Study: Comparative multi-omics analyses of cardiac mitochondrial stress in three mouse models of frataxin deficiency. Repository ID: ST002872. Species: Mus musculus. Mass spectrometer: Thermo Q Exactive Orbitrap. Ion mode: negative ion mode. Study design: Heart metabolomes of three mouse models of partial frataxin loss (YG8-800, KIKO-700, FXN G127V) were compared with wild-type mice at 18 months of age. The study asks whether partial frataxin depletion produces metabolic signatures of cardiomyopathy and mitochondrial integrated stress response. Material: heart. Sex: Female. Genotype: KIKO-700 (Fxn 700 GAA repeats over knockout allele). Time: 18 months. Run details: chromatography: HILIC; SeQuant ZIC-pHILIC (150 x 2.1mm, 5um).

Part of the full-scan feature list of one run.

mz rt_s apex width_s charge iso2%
200.056 714 1.7e5 9 - -
239.077 716 3.0e6 18 1 2
304.044 716 7.5e5 6 1 -
248.984 716 1.8e5 8 - -
402.987 718 3.0e5 11 1 -
365.002 718 2.7e5 16 1 -
253.009 718 2.6e5 19 1 -
119.035 719 2.6e6 421 - -
155.002 719 2.5e5 6 - -
89.024 721 5.3e6 7 - -
270.932 721 5.5e5 16 - -
101.024 721 4.8e5 7 - -
103.040 721 3.6e5 19 - -
171.000 721 2.9e5 7 - -
343.020 722 1.6e7 11 1 3
175.025 722 3.5e5 15 1 -
537.016 722 2.6e5 14 1 -
171.006 723 3.2e7 13 1 1
229.012 723 2.2e6 14 1 2
140.012 723 2.1e6 16 - -
401.025 723 1.3e6 13 1 3
515.033 723 1.1e6 11 1 5
130.087 723 3.6e5 42 - -
312.026 723 2.1e5 14 - -
78.959 724 4.0e5 16 - -
130.087 726 3.4e5 4 - -
346.054 727 1.3e6 13 1 3
558.064 727 7.4e5 13 1 -
74.025 728 2.7e5 204 - -
156.030 728 1.8e5 412 1 -
124.007 729 8.8e5 5 - -
296.021 729 1.9e5 5 - -
174.040 731 6.8e6 14 1 1
363.033 731 1.0e6 23 1 3
381.044 731 5.4e5 23 - -
130.051 731 3.1e5 389 1 -
382.042 732 2.3e5 9 - -
131.035 733 3.3e5 367 - -
114.020 733 3.1e5 332 - -
155.002 734 2.7e5 23 - -
89.024 736 5.4e6 33 - -
210.028 736 2.9e6 13 1 1
323.028 736 4.2e5 14 1 -
78.959 736 3.7e5 9 - -
192.018 736 2.9e5 13 - -
421.064 736 1.9e5 9 1 -
88.040 737 5.6e5 29 - -
303.032 737 3.2e5 15 1 8
105.960 737 1.8e5 268 - -
255.075 738 4.2e5 15 1 -
232.010 738 2.1e5 13 - -
426.022 740 6.3e5 20 1 -
191.020 742 3.5e6 18 1 -
147.030 742 3.1e6 28 1 1
129.019 742 2.3e6 20 1 1
209.030 742 1.1e6 18 - -
243.027 742 7.1e5 13 1 -
401.057 742 5.0e5 14 1 5
239.034 742 4.9e5 14 1 5
383.047 742 3.8e5 14 1 -
419.068 742 2.6e5 14 1 -
218.030 742 1.9e5 47 - -
87.009 743 6.6e5 29 1 -
333.059 745 3.5e5 11 1 -
302.533 745 2.0e5 13 - -
606.074 746 1.2e6 14 1 6
445.053 746 5.5e5 13 - -
96.969 747 1.6e6 4 - -
88.004 747 1.1e6 32 - -
101.024 747 6.9e5 24 - -
122.025 747 2.7e5 33 - -
135.030 747 2.2e5 20 - -
112.999 749 3.4e5 52 - -
347.040 750 2.7e6 13 1 2
224.023 750 1.1e6 8 1 4
288.997 750 4.0e5 6 - -
307.007 750 3.7e5 6 - -
298.024 750 3.0e5 9 1 -
78.959 751 1.7e6 5 - -
268.983 751 4.0e5 14 - -
117.014 751 1.9e5 10 - -
445.016 752 9.9e5 10 1 4
229.012 752 7.9e5 14 1 3
326.989 752 5.7e5 12 1 3
117.015 752 5.3e5 7 - -
117.013 752 2.4e5 5 - -
117.052 752 2.2e5 6 - -
96.966 752 1.9e5 9 - -
101.024 754 5.2e5 9 - -
116.985 754 2.8e5 14 - -
414.846 755 7.0e5 16 1 -
117.019 756 8.6e7 15 1 1
96.969 756 3.7e7 11 1 1
194.946 756 3.6e7 15 1 2
176.936 756 1.2e7 15 1 -
292.923 756 9.4e6 18 1 3
73.029 756 2.2e6 10 1 -
112.052 756 2.1e6 6 - -
214.996 756 1.2e6 12 - -
99.009 756 1.2e6 16 1 -
129.019 757 8.2e5 14 - -
132.946 757 4.0e5 11 - -
127.015 757 2.8e5 120 - -
102.020 757 2.1e5 423 - -
334.880 757 1.7e5 31 - -
512.822 759 8.9e5 18 1 -
117.015 759 5.9e5 15 - -
488.877 759 4.6e5 18 - -
96.966 759 3.0e5 10 - -
117.025 759 2.4e5 15 - -
117.052 759 2.3e5 8 - -
156.991 759 1.8e5 16 - -
158.925 759 1.6e5 15 - -
390.900 760 1.3e6 19 - -
96.967 760 2.4e5 11 - -
586.854 760 2.4e5 15 - -
174.947 760 2.4e5 22 - -
178.940 760 1.9e5 15 - -
89.024 761 4.9e6 6 - -
96.969 762 2.9e7 9 - -
88.004 762 1.1e6 25 - -
103.040 762 3.8e5 42 - -
112.052 764 2.0e6 18 - -
610.799 764 2.0e5 20 - -
412.882 765 7.4e5 31 - -
314.905 765 5.9e5 41 - -
356.999 765 3.0e5 21 - -
510.859 765 2.2e5 27 - -
98.025 765 1.9e5 416 - -
259.022 766 4.9e5 21 - -
130.087 766 3.5e5 30 - -
133.052 766 2.5e5 366 - -
135.945 769 1.8e5 21 - -
89.024 773 4.6e6 12 - -
135.971 774 2.8e5 31 - -
196.895 775 6.8e5 22 - -
289.033 775 1.8e5 15 - -
87.009 777 4.8e5 35 - -
89.024 778 4.8e6 4 - -
135.030 778 2.9e5 24 - -
105.019 778 2.6e5 364 - -
103.004 779 3.5e5 13 - -
207.014 781 2.1e5 21 - -
89.024 782 4.5e6 7 - -
101.024 782 5.4e5 11 - -
216.928 783 3.2e5 49 - -
115.004 786 1.5e6 5 - -
116.035 789 5.9e5 292 - -
89.024 791 4.5e6 22 - -
101.024 791 5.4e5 8 - -
230.991 791 2.5e5 16 1 -
133.014 792 4.8e7 17 1 1
134.017 792 2.2e6 17 - -
275.022 792 8.0e5 13 1 -
129.019 792 5.1e5 5 - -
155.002 792 2.6e5 28 - -
274.025 792 1.8e5 13 - -
252.973 795 2.0e5 13 - -
133.010 796 3.4e5 16 - -
122.025 798 2.8e5 37 - -
115.004 799 3.7e6 21 1 1
362.051 799 1.2e6 16 1 -
88.004 799 1.1e6 153 - -
71.014 799 2.0e5 23 - -
168.991 799 1.8e5 20 - -
130.087 800 3.3e5 262 - -
565.047 801 7.6e5 16 1 -
147.030 804 4.0e5 255 - -
96.970 805 2.6e6 46 - -
101.024 805 5.1e5 43 - -
259.022 807 1.1e6 17 1 2
356.999 808 3.7e5 13 1 -
112.999 809 3.3e5 262 - -
178.973 815 2.9e5 119 - -
207.014 820 1.5e6 22 - -
89.024 823 4.2e6 62 - -
135.030 824 3.6e6 26 1 -
122.025 827 2.7e5 5 - -
191.020 829 4.3e5 62 1 -
611.144 830 2.1e6 14 1 9
305.069 830 2.0e6 14 2 -
709.121 830 1.7e5 14 1 12
633.126 833 2.4e5 16 1 10
122.025 841 2.7e5 9 - -
332.031 852 8.3e5 17 2 -
665.068 852 4.2e5 17 1 7
194.906 856 1.7e5 31 - -
289.068 857 7.3e5 15 1 2
101.024 857 5.0e5 39 - -
271.057 857 2.0e5 13 1 -
155.002 858 2.6e5 42 - -
112.052 862 1.4e6 65 - -
124.007 862 5.1e5 5 - -
205.035 864 1.7e5 20 1 -
88.988 865 2.9e5 17 - -
387.035 867 2.5e5 7 1 -
89.024 868 3.8e6 19 - -
535.084 869 2.1e5 26 2 -
98.956 872 1.8e5 16 - -
194.927 873 4.6e6 12 1 9
204.999 873 5.2e5 23 1 -
302.966 873 3.3e5 13 1 5
96.960 875 2.4e6 16 - -
336.016 876 1.1e6 16 1 4
216.909 876 4.0e5 16 - -
194.936 877 2.6e5 20 - -
174.937 879 1.7e5 19 - -
138.971 883 1.8e5 12 - -
122.025 885 2.9e5 16 - -
122.025 891 2.8e5 14 - -
155.002 892 2.4e5 8 - -
101.024 895 4.9e5 26 - -
173.009 897 1.0e6 17 - -
87.009 899 4.5e5 207 - -
129.019 900 7.9e5 80 - -
191.020 903 8.5e6 27 1 1
111.009 903 3.7e5 35 1 -
217.003 907 3.4e5 287 - -
89.024 918 3.9e6 73 - -
230.530 919 2.9e5 16 2 -
122.025 919 2.8e5 22 - -
462.067 919 1.9e5 18 1 -
201.025 924 2.5e5 282 - -
122.025 934 2.7e5 16 - -
155.002 934 2.5e5 50 - -
112.052 938 1.2e6 47 - -
145.098 948 1.8e6 21 1 -
101.024 954 5.2e5 54 - -
89.024 965 3.7e6 75 - -
110.025 965 3.5e5 501 - -
155.002 973 2.4e5 13 - -
122.025 974 3.0e5 21 - -
101.024 976 5.1e5 38 - -
255.107 977 1.8e5 25 - -
173.104 978 1.6e6 25 1 -
122.025 981 3.1e5 9 - -
112.052 986 1.0e6 18 - -
122.025 990 3.0e5 8 - -
194.906 996 9.5e5 81 - -
112.986 999 3.6e6 5 1 -
117.019 999 2.3e6 75 - -
112.052 999 1.4e6 46 - -
134.895 999 1.1e6 76 - -
133.014 999 6.9e5 5 - -
146.046 999 4.2e5 5 - -
145.062 999 4.1e5 4 - -
136.892 999 3.6e5 76 - -
132.030 999 2.5e5 7 - -
346.056 999 2.1e5 5 - -
130.062 1000 1.9e5 5 - -
101.024 1002 5.1e5 46 - -
122.025 1002 3.1e5 12 - -
88.004 1019 9.9e5 90 - -
122.025 1019 3.3e5 16 - -
124.040 1019 2.4e5 421 - -
122.025 1024 3.0e5 5 - -
116.928 1027 1.3e6 80 - -
110.025 1028 3.6e5 75 - -
122.025 1030 3.2e5 5 - -
124.007 1030 2.8e5 5 - -
122.025 1036 3.2e5 7 - -
75.009 1039 8.3e5 381 - -
155.002 1039 2.4e5 23 - -
89.024 1041 3.6e6 23 - -
129.019 1041 5.1e5 84 - -
87.009 1041 4.6e5 57 - -
115.040 1045 2.4e5 257 - -
101.024 1046 5.5e5 11 - -
129.019 1046 5.2e5 11 - -
103.040 1046 3.8e5 287 - -
127.015 1046 3.0e5 263 - -
109.041 1046 3.0e5 288 - -
137.024 1046 2.3e5 532 - -
112.052 1047 9.7e5 11 - -
99.006 1049 1.8e5 170 - -
141.017 1050 3.0e6 100 1 1
221.025 1050 4.9e5 220 1 28
179.014 1050 4.3e5 192 1 -
